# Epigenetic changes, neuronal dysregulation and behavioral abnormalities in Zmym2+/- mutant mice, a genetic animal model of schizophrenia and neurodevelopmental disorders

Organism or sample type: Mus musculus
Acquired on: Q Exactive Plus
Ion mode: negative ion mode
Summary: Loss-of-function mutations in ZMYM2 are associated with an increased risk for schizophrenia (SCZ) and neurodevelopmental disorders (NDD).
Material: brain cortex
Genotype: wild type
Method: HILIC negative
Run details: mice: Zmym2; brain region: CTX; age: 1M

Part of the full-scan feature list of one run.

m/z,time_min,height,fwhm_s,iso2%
87.009,2.59,9.0e5,2,-
253.021,2.59,4.0e5,40,-
246.941,2.59,3.3e5,28,-
88.040,2.59,2.9e5,2,-
122.976,2.59,2.3e5,3,-
100.934,2.59,1.9e5,6,-
123.057,2.59,2.1e5,6,-
75.009,2.60,1.4e5,8,-
94.981,2.62,7.4e5,2,-
108.996,2.62,8.0e5,8,-
90.986,2.62,4.5e5,3,-
97.030,2.62,1.9e5,3,-
172.992,2.62,1.3e5,14,-
261.060,2.63,2.7e5,5,-
88.040,2.63,1.5e6,2,-
75.009,2.64,1.6e5,2,-
130.062,2.64,1.1e6,2,-
94.981,2.64,5.9e5,2,-
99.009,2.65,8.0e5,3,-
125.025,2.65,1.3e6,3,-
136.937,2.65,1.9e5,5,-
212.091,2.66,5.0e5,7,-
97.029,2.66,3.4e5,2,-
116.929,2.66,1.8e5,9,-
445.132,2.66,1.5e5,8,-
212.066,2.66,5.2e5,6,-
131.085,2.66,2.7e5,7,-
132.092,2.67,2.8e5,6,-
123.057,2.67,1.9e5,8,-
94.981,2.68,5.7e5,11,-
89.024,2.69,1.0e6,36,-
73.030,2.69,5.6e5,8,-
152.044,2.69,2.8e5,7,-
166.029,2.69,2.8e5,7,-
377.086,2.69,2.5e5,14,-
155.002,2.69,1.3e5,7,-
99.009,2.69,1.6e6,3,-
146.082,2.69,1.5e6,6,-
101.024,2.69,1.1e6,4,-
283.139,2.69,1.4e5,8,-
100.934,2.69,2.2e5,10,-
310.151,2.70,9.0e5,6,-
97.988,2.70,7.8e5,2,-
122.976,2.70,3.4e5,12,-
97.029,2.71,5.9e5,3,-
217.030,2.71,5.0e5,8,-
128.072,2.71,2.1e5,6,-
359.120,2.72,9.8e5,6,-
97.988,2.72,8.9e5,1,-
201.125,2.72,1.5e5,6,-
221.013,2.73,1.2e6,9,-
95.997,2.73,3.7e5,10,-
101.024,2.73,1.3e6,7,-
436.166,2.73,7.0e5,7,-
71.014,2.73,5.9e5,3,-
472.179,2.73,5.7e5,6,-
225.062,2.73,2.7e5,8,-
341.110,2.73,1.8e5,7,-
177.041,2.73,1.5e6,12,-
178.823,2.73,1.1e6,11,-
179.287,2.73,8.5e5,11,-
113.025,2.73,7.7e5,9,-
73.030,2.73,6.0e5,9,-
366.110,2.73,5.8e5,7,-
83.014,2.73,4.7e5,9,-
368.110,2.73,3.3e5,4,-
589.218,2.73,2.3e5,5,-
473.310,2.73,1.8e5,2,-
360.124,2.73,1.6e5,6,-
165.034,2.74,3.9e5,13,-
433.297,2.74,3.4e5,27,-
382.136,2.74,3.3e5,9,-
179.292,2.74,2.3e5,11,-
147.030,2.74,1.8e5,8,-
131.035,2.74,1.6e5,7,-
81.035,2.74,1.4e5,4,-
71.014,2.74,6.1e5,2,-
130.093,2.74,2.1e5,3,-
123.009,2.74,1.6e5,7,-
85.030,2.75,1.2e6,10,-
97.988,2.75,1.0e6,6,-
131.066,2.75,8.1e5,3,-
97.030,2.75,7.9e5,5,-
129.020,2.75,7.2e5,9,-
163.050,2.75,3.4e5,8,-
173.009,2.75,3.2e5,18,-
105.019,2.75,2.7e5,17,-
126.028,2.75,2.4e5,9,-
95.014,2.75,2.2e5,8,-
513.205,2.75,1.6e5,6,-
118.023,2.75,1.5e5,9,-
110.976,2.75,1.4e5,6,-
473.283,2.75,1.3e5,3,-
459.295,2.75,1.0e6,4,-
143.035,2.75,4.3e5,8,-
407.281,2.75,2.0e5,4,-
111.009,2.75,1.9e5,9,-
160.034,2.76,1.6e5,6,-
353.201,2.76,1.3e5,2,-
437.169,2.76,1.3e5,5,-
